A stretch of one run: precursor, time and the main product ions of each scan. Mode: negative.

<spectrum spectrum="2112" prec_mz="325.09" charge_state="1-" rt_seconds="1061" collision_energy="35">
<mass>118.95 162.94 163.93 266.72 279.22 280.82 307.14</mass>
<intensity>5 100 7 5 3 2 2</intensity>
</spectrum>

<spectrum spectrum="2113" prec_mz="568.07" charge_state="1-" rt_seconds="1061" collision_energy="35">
<mass>163.03 185.16 207.02 218.90 304.14 309.25 322.88 343.11 346.89 347.87 348.86 387.11 405.11 431.24 433.23 454.59 465.20 484.60 487.22 498.64 500.59 508.49 511.01 520.70 521.66 522.36 523.05 551.00</mass>
<intensity>2 20 19 4 13 2 2 2 11 100 2 2 8 3 4 2 3 7 2 4 10 2 2 14 11 4 4 2</intensity>
</spectrum>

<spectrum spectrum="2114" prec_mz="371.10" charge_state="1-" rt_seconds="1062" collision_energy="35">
<mass>127.32 146.01 162.91 163.84 188.98 189.96 194.13 208.18 235.87 237.06 283.08 286.95 301.84 303.51 304.17 311.09 312.19 313.04 315.05 323.84 324.98 325.84 327.06 327.81 341.41 352.12 352.97 354.25</mass>
<intensity>1 1 7 1 2 3 1 3 6 1 1 36 2 2 1 2 2 1 3 4 100 6 2 4 1 2 3 1</intensity>
</spectrum>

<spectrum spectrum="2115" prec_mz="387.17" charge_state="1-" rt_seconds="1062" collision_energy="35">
<mass>113.10 118.87 163.10 164.03 179.06 180.12 206.94 227.87 250.95 302.79 305.13 307.51 318.00 318.96 319.92 328.97 330.92 339.94 340.96 342.03 343.01 344.02 347.91 349.86 351.04 368.09 369.12 370.17</mass>
<intensity>3 3 100 15 23 3 4 3 3 4 3 3 6 6 5 6 3 7 52 7 5 9 25 9 7 4 35 10</intensity>
</spectrum>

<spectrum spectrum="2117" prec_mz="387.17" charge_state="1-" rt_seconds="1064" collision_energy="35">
<mass>128.02 147.06 163.12 164.12 165.58 179.07 180.00 181.02 207.01 223.19 225.17 226.01 235.92 317.13 319.01 327.41 328.35 328.95 340.91 342.04 343.30 344.07 347.81 349.80 355.09 368.37 369.19 370.15</mass>
<intensity>2 2 100 15 2 16 8 3 9 2 3 2 2 2 10 4 3 4 34 7 2 12 23 2 3 4 27 6</intensity>
</spectrum>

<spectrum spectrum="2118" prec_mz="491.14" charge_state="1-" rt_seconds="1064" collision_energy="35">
<mass>323.06 354.95 401.90 422.78 423.97 444.85 445.93</mass>
<intensity>5 3 2 9 2 100 16</intensity>
</spectrum>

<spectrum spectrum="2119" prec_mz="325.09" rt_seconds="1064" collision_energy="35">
<mass>119.02 162.96 163.92 266.79 268.93 279.04</mass>
<intensity>5 100 7 4 2 1</intensity>
</spectrum>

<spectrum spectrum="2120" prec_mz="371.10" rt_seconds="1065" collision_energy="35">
<mass>162.96 188.98 190.16 208.83 235.84 236.88 280.92 283.01 283.95 285.58 286.80 288.25 295.04 302.94 314.06 314.71 325.01 326.01 327.08 327.95 352.14 352.97 353.64</mass>
<intensity>4 1 2 5 10 2 1 2 2 3 25 2 1 4 1 3 100 7 6 2 2 2 1</intensity>
</spectrum>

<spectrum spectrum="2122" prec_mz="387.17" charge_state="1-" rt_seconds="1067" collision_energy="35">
<mass>118.96 145.10 160.90 163.01 164.12 179.14 180.02 206.80 211.00 219.04 224.98 267.05 316.86 317.94 318.80 326.64 339.64 340.48 341.11 342.09 343.04 344.05 347.40 348.05 348.86 349.98 369.14 370.12</mass>
<intensity>3 4 3 100 14 14 4 6 5 3 3 4 2 4 6 2 6 5 26 6 3 9 4 10 4 4 37 7</intensity>
</spectrum>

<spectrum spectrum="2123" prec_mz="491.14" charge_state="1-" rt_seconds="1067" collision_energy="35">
<mass>323.08 354.98 406.24 422.74 423.82 432.80 444.87 445.99</mass>
<intensity>3 3 2 12 2 2 100 15</intensity>
</spectrum>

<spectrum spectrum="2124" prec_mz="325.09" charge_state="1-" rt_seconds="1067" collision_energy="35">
<mass>119.06 162.99 164.09 266.80 269.01 279.18 306.21</mass>
<intensity>7 100 7 4 1 1 1</intensity>
</spectrum>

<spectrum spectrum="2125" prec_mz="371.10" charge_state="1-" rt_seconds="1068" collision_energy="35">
<mass>162.96 165.16 188.97 191.17 191.89 208.30 233.82 234.73 235.90 259.85 264.95 286.92 287.95 294.95 302.97 303.93 308.14 308.89 311.91 313.05 324.37 325.10 326.08 326.94 327.85 342.01 344.69 352.56</mass>
<intensity>11 1 2 2 2 3 1 2 10 2 2 35 8 1 6 8 2 2 4 2 19 100 11 4 4 1 2 4</intensity>
</spectrum>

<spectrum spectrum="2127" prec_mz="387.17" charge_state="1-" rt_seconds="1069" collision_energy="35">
<mass>131.09 142.94 145.18 147.17 163.02 164.04 177.19 179.04 186.01 207.00 211.01 225.05 293.17 302.96 317.94 319.96 328.86 339.66 340.95 342.09 342.98 343.93 347.89 348.64 349.89 357.32 369.18 370.08</mass>
<intensity>2 1 1 1 100 8 2 7 1 6 4 4 2 2 1 3 4 2 22 3 6 7 8 2 6 2 28 5</intensity>
</spectrum>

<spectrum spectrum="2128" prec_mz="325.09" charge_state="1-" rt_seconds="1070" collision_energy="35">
<mass>119.05 162.93 163.92 266.82</mass>
<intensity>6 100 7 3</intensity>
</spectrum>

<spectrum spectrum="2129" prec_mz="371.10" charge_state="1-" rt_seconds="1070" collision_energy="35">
<mass>163.00 164.05 191.10 209.09 219.14 230.00 233.96 234.84 235.87 278.05 283.15 286.85 287.88 290.94 302.76 303.97 309.04 312.16 313.19 323.84 325.00 325.97 327.05 327.93 352.84</mass>
<intensity>9 2 2 2 3 1 1 1 4 1 1 34 4 1 4 4 2 1 2 7 100 10 9 4 4</intensity>
</spectrum>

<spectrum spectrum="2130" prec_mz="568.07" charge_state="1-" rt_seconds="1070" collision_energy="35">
<mass>185.05 207.09 219.01 299.14 304.10 324.86 347.15 347.94 348.91 405.16 406.63 416.71 436.53 479.09 483.70 484.90 498.90 500.09 500.96 508.15 508.89 510.12 520.72 521.75 522.75 524.13 537.14 548.88</mass>
<intensity>17 25 4 3 15 4 23 100 3 4 2 6 3 3 4 5 3 10 4 4 6 2 13 13 11 6 3 3</intensity>
</spectrum>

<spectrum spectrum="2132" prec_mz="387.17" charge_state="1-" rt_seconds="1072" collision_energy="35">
<mass>112.95 118.61 142.95 158.14 163.05 164.16 179.12 207.15 218.66 225.12 256.14 292.98 300.18 316.98 318.94 327.63 328.49 340.89 341.77 343.02 344.13 347.84 348.82 349.80 368.52 369.16 370.14 374.01</mass>
<intensity>2 2 2 2 100 10 2 6 2 4 2 4 3 2 4 3 4 22 3 4 8 12 6 4 3 25 9 2</intensity>
</spectrum>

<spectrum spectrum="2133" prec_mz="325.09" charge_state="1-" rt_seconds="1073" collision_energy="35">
<mass>118.95 162.93 163.95 266.87 268.86 307.03</mass>
<intensity>7 100 7 3 2 1</intensity>
</spectrum>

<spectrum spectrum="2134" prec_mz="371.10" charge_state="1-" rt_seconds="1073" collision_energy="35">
<mass>162.96 191.00 191.96 206.98 208.09 235.88 249.20 281.77 286.90 288.05 301.95 302.81 304.05 311.69 324.15 324.95 326.01 326.82 327.76 328.45 353.69</mass>
<intensity>5 3 1 1 4 6 1 1 21 3 1 4 2 3 9 100 7 3 1 1 1</intensity>
</spectrum>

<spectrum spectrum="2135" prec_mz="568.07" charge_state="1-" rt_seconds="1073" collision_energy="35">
<mass>184.98 186.27 207.02 218.92 304.05 322.80 347.68 348.85 350.85 405.14 406.06 417.09 432.86 484.53 494.59 499.03 499.82 500.75 506.17 509.08 509.94 510.85 519.64 520.70 521.76 523.01 525.36 548.67</mass>
<intensity>13 2 23 3 15 2 100 5 2 7 3 2 3 4 1 6 2 6 2 3 1 1 2 10 17 6 7 3</intensity>
</spectrum>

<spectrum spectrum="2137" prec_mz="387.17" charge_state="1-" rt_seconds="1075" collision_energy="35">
<mass>113.04 118.90 163.06 164.07 179.18 207.13 208.74 210.95 287.05 293.04 303.08 306.11 317.82 318.83 319.77 326.85 327.86 328.88 340.00 340.98 342.04 344.12 347.83 350.07 355.00 367.10 369.19 370.10</mass>
<intensity>4 2 100 9 2 7 2 4 2 7 3 2 2 4 4 2 3 7 4 19 2 10 12 4 2 2 28 3</intensity>
</spectrum>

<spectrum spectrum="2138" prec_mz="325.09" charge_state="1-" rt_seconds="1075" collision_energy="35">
<mass>119.06 162.97 164.08 266.80</mass>
<intensity>6 100 8 3</intensity>
</spectrum>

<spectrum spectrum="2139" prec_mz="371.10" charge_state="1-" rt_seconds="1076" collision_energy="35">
<mass>162.94 189.15 190.12 191.08 192.23 206.91 208.42 209.19 219.12 234.17 235.73 251.21 283.09 285.95 286.94 287.97 296.19 303.02 303.90 312.61 314.04 315.12 323.84 324.96 325.93 326.93 327.82 352.91</mass>
<intensity>10 1 2 2 2 2 2 2 3 1 6 2 1 2 25 3 1 5 3 1 3 2 3 100 12 5 3 1</intensity>
</spectrum>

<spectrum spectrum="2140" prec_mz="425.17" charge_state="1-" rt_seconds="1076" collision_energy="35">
<mass>193.17 286.87 287.89 288.88 289.78 341.11 347.51 355.88 356.78 357.80 379.02 379.99 387.18 389.14</mass>
<intensity>1 2 1 11 2 1 2 1 6 2 100 16 1 3</intensity>
</spectrum>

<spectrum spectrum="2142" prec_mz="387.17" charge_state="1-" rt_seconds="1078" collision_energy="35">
<mass>113.06 163.11 163.94 178.89 206.92 210.93 219.07 225.07 251.06 277.84 284.02 293.06 294.13 302.91 318.87 319.82 327.81 328.85 330.72 339.79 340.92 341.75 344.10 347.86 349.76 368.62 369.24 370.23</mass>
<intensity>2 100 8 3 5 3 1 2 2 1 1 10 1 1 3 2 1 5 2 2 16 3 9 11 4 6 25 6</intensity>
</spectrum>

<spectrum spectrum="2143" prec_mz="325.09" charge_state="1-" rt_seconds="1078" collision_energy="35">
<mass>119.03 162.99 164.07 256.88 266.85 307.02</mass>
<intensity>5 100 8 2 2 1</intensity>
</spectrum>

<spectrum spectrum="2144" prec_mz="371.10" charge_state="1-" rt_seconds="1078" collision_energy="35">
<mass>162.83 191.03 208.15 209.02 220.78 235.98 286.90 287.88 303.22 313.03 314.92 324.95 325.83 326.63</mass>
<intensity>5 1 1 2 1 6 16 5 2 2 1 100 5 2</intensity>
</spectrum>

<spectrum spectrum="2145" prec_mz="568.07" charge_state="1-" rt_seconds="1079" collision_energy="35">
<mass>163.12 184.97 186.01 206.91 218.92 304.00 325.01 344.82 347.30 347.93 386.51 404.85 416.73 436.96 482.81 485.03 488.68 498.98 500.10 500.88 508.90 520.20 521.10 521.95 523.01 525.29 547.71 549.67</mass>
<intensity>2 23 4 22 4 17 3 2 34 100 3 11 2 2 3 2 3 3 4 4 2 4 8 13 5 3 2 4</intensity>
</spectrum>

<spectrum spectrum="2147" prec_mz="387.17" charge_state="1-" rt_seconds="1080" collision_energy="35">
<mass>118.87 142.82 160.97 163.11 164.10 178.73 181.08 207.01 210.13 225.09 292.94 294.07 318.98 319.78 328.95 340.15 341.07 341.92 342.97 344.05 347.86 349.03 350.00 357.95 369.18 370.15</mass>
<intensity>1 2 2 100 13 1 1 4 1 8 11 2 2 3 5 2 15 4 3 7 9 4 2 1 24 7</intensity>
</spectrum>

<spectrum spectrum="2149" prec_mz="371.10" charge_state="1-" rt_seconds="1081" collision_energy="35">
<mass>163.01 172.79 188.93 189.98 192.02 208.99 235.93 243.15 286.87 287.88 296.00 301.93 302.86 303.81 312.87 324.97 326.19 327.06 327.87 352.87</mass>
<intensity>3 1 1 1 1 3 5 1 28 2 1 1 1 2 2 100 8 2 3 1</intensity>
</spectrum>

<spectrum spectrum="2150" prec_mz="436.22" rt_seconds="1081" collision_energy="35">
<mass>132.04 159.00 184.86 208.24 209.99 228.20 229.24 230.17 274.12 275.04 280.60 303.10 304.05 330.84 347.15 350.90 353.02 366.88 367.83 368.84 372.41 389.08 390.08 391.04 392.15 418.23 419.26 420.31</mass>
<intensity>10 6 4 3 3 63 3 3 23 5 3 24 3 3 3 4 4 23 6 11 4 18 25 13 4 100 19 3</intensity>
</spectrum>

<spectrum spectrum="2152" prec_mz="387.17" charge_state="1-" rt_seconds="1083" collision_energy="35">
<mass>112.75 119.05 131.04 142.90 146.90 162.98 163.98 178.69 207.05 218.79 225.28 240.95 293.02 318.18 318.93 328.97 339.14 339.80 341.14 341.83 343.17 344.07 348.00 349.36 350.04 367.53 369.00 370.16</mass>
<intensity>4 2 2 2 1 100 8 2 6 2 1 1 13 2 5 1 2 2 11 2 2 11 9 3 1 2 26 6</intensity>
</spectrum>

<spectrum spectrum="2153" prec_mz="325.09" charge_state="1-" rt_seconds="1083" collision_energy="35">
<mass>118.94 162.89 163.91 256.85 266.95 269.02</mass>
<intensity>7 100 9 1 2 1</intensity>
</spectrum>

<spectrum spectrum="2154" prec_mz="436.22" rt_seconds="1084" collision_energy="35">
<mass>132.02 158.01 158.97 185.10 199.78 211.32 228.07 229.06 230.22 274.05 275.11 294.08 300.01 303.09 304.04 316.27 347.04 350.85 366.85 367.67 368.68 372.11 388.99 390.08 390.99 401.32 418.17 418.97</mass>
<intensity>9 4 8 5 3 2 38 5 4 51 6 4 3 35 7 2 3 8 18 4 8 3 22 27 6 2 100 29</intensity>
</spectrum>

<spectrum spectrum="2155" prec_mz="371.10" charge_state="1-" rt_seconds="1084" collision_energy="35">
<mass>162.96 189.10 190.92 191.77 209.10 235.78 236.72 242.34 286.83 302.69 304.01 311.75 312.77 314.97 324.92 326.01 326.80 328.13 352.90 354.06</mass>
<intensity>6 1 1 1 3 4 2 1 23 1 1 2 2 2 100 7 1 3 3 2</intensity>
</spectrum>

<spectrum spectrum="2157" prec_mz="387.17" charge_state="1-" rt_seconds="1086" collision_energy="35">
<mass>112.88 143.07 147.10 163.03 164.13 178.96 206.97 208.97 224.98 235.72 279.21 292.40 293.06 294.16 318.81 327.81 328.80 339.88 340.93 342.04 342.85 344.06 347.95 349.01 350.09 369.04 370.11</mass>
<intensity>2 2 1 100 10 1 6 2 2 1 1 1 14 1 2 2 2 2 15 4 3 5 11 1 3 35 6</intensity>
</spectrum>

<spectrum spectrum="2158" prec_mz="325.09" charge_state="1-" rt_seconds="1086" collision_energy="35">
<mass>118.96 162.93 164.03 266.83</mass>
<intensity>6 100 7 3</intensity>
</spectrum>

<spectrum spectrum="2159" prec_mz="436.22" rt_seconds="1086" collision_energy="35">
<mass>131.99 159.03 210.12 228.02 229.21 230.30 257.03 265.29 272.11 274.30 275.23 295.13 303.19 304.11 305.12 350.82 366.86 367.89 369.00 372.36 378.20 388.87 390.06 390.98 392.18 400.07 418.16 419.28</mass>
<intensity>7 8 4 52 8 4 4 3 4 36 4 5 20 4 4 11 36 7 16 4 5 24 32 14 4 4 100 14</intensity>
</spectrum>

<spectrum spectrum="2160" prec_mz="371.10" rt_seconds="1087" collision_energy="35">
<mass>163.08 163.92 191.11 235.84 283.04 286.86 287.93 302.72 303.74 311.35 323.93 324.95 325.86 326.82 327.89 352.10 354.09</mass>
<intensity>5 2 5 2 2 27 1 3 3 1 4 100 8 3 1 1 2</intensity>
</spectrum>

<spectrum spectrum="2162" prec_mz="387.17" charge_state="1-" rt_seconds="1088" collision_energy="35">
<mass>113.03 118.78 147.16 160.97 163.03 164.04 179.03 206.96 209.17 211.31 225.08 286.98 292.90 318.76 319.73 329.10 340.13 340.96 343.03 344.08 347.94 349.71 369.11 370.12</mass>
<intensity>2 2 2 1 100 13 2 5 3 1 2 2 5 3 2 3 2 8 3 7 8 3 34 4</intensity>
</spectrum>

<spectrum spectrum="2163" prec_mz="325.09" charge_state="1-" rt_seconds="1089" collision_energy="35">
<mass>118.99 162.95 163.98 256.86 265.04 266.74 268.86</mass>
<intensity>6 100 8 1 1 3 1</intensity>
</spectrum>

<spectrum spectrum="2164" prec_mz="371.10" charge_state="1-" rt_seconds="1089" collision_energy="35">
<mass>162.97 188.84 190.88 209.13 235.95 262.90 283.19 286.91 287.90 302.97 311.93 312.78 323.98 325.07 325.97 326.68 327.71 351.50</mass>
<intensity>7 2 3 5 4 1 2 26 2 2 1 2 3 100 4 8 2 2</intensity>
</spectrum>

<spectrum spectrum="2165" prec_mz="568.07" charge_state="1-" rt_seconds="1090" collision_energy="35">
<mass>184.99 186.02 207.03 208.01 218.77 304.05 322.92 328.84 347.21 347.85 404.52 416.03 417.00 482.56 498.49 499.36 500.45 501.06 508.26 508.95 510.98 512.42 520.76 521.71 522.75 536.18 550.18 551.15</mass>
<intensity>34 2 16 2 6 24 2 2 44 100 3 2 2 2 6 6 3 4 2 2 3 2 8 12 7 2 5 3</intensity>
</spectrum>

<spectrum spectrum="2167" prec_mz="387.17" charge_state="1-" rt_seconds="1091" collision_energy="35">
<mass>112.92 130.98 143.00 147.02 163.04 164.14 206.99 209.14 225.14 293.15 317.97 318.98 327.58 328.79 330.03 339.23 340.01 340.98 342.17 343.12 344.11 345.16 348.01 348.80 367.33 369.11 370.09</mass>
<intensity>2 1 1 1 100 7 4 3 3 3 2 2 1 4 2 1 1 9 3 2 4 1 5 1 1 28 4</intensity>
</spectrum>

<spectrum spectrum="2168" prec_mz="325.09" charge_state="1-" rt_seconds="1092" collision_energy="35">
<mass>119.00 162.99 164.10 266.76 268.97 278.87</mass>
<intensity>6 100 8 2 1 1</intensity>
</spectrum>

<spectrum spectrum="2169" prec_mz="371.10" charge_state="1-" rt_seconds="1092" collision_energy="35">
<mass>162.99 179.25 190.81 209.14 221.14 235.83 237.01 280.89 282.49 283.23 285.03 286.91 287.98 294.05 303.01 303.86 311.38 312.90 325.01 325.94 326.83 351.11 352.87 353.98</mass>
<intensity>10 1 3 3 1 6 1 3 2 2 2 22 6 1 2 3 3 2 100 8 5 1 3 3</intensity>
</spectrum>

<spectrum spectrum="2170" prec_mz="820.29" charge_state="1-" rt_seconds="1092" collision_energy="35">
<mass>235.02 264.94 295.01 354.89 355.77 397.07 439.10 440.08 456.85 458.06 516.36 517.01 559.09 560.16 600.81 601.92 618.96 619.89 678.90 679.83 743.58 750.34 772.90 773.94 774.70 784.02 789.91 801.36</mass>
<intensity>7 8 19 76 6 7 15 2 35 2 3 26 16 6 23 7 26 8 100 20 2 3 9 13 3 3 2 2</intensity>
</spectrum>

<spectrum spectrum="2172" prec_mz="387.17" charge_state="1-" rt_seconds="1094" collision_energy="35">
<mass>113.03 118.94 130.97 163.03 164.11 206.92 209.03 225.05 226.23 267.22 292.99 318.72 327.54 328.88 340.08 341.11 342.73 344.21 347.42 348.02 348.99 349.97 350.98 369.00 370.12</mass>
<intensity>2 3 1 100 13 5 3 3 2 1 2 4 1 3 2 10 5 4 2 5 3 3 1 28 7</intensity>
</spectrum>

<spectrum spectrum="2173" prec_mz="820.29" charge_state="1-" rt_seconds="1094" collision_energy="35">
<mass>235.07 265.06 295.08 296.02 337.72 354.98 355.97 397.08 398.21 439.20 440.07 456.85 457.59 458.21 516.89 518.02 559.13 600.51 601.13 601.98 618.95 620.01 678.90 679.98 772.97 774.04 775.03 798.48</mass>
<intensity>7 11 13 2 2 81 8 11 3 19 5 33 4 5 21 3 13 4 16 3 41 5 100 15 2 6 2 2</intensity>
</spectrum>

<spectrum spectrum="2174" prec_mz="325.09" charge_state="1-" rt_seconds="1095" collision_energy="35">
<mass>118.94 162.94 163.96 266.03 266.90 268.84 280.63 307.08</mass>
<intensity>7 100 8 1 3 2 2 1</intensity>
</spectrum>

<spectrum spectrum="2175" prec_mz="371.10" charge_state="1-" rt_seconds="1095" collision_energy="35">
<mass>162.97 189.05 190.14 191.02 209.07 209.86 220.72 234.99 235.88 237.01 245.03 283.00 284.29 285.42 286.74 287.83 294.93 297.00 303.88 308.17 310.89 313.03 323.91 324.96 326.03 326.86 334.71 352.98</mass>
<intensity>9 2 1 6 1 2 1 3 7 1 2 3 3 2 29 1 1 2 2 1 1 1 1 100 7 3 3 3</intensity>
</spectrum>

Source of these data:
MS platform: Thermo Scientific LTQ FT
